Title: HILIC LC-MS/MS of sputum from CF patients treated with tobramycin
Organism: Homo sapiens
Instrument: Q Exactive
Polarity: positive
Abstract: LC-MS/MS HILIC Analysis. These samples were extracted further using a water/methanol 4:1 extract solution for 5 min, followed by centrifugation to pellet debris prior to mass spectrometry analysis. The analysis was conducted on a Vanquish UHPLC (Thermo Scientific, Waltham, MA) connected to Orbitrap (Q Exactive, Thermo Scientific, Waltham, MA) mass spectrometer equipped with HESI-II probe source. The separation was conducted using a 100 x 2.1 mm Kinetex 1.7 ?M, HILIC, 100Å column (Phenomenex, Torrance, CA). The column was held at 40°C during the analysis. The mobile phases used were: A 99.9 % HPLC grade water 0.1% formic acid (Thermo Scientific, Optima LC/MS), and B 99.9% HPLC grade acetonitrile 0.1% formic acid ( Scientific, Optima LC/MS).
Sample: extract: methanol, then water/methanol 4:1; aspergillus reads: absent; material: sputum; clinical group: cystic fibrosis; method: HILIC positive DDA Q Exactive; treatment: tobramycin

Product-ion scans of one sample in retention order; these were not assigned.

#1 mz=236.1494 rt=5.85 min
VS, >60%:
236.149
M, 5-25%:
191.082
W, <5%:
195.040 177.055 167.044 219.176 187.912

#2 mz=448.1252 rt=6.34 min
VS, >60%:
86.097 103.123
M, 5-25%:
317.148 303.135

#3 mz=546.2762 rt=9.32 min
VS, >60%:
546.275
M, 5-25%:
385.205 402.186 349.077 420.512 306.969 208.037
W, <5%:
280.737

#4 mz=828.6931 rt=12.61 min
VS, >60%:
264.268
S, 25-60%:
184.073
M, 5-25%:
630.618 252.269 265.272 648.630 631.622 282.279
W, <5%:
264.240 632.634 86.096

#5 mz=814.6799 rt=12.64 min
VS, >60%:
184.073
S, 25-60%:
264.268
M, 5-25%:
252.268 86.096 616.603 265.272
W, <5%:
617.604

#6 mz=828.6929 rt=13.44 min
VS, >60%:
264.268
M, 5-25%:
265.272 630.615 631.619 252.271
W, <5%:
469.170 609.524 143.858 263.122
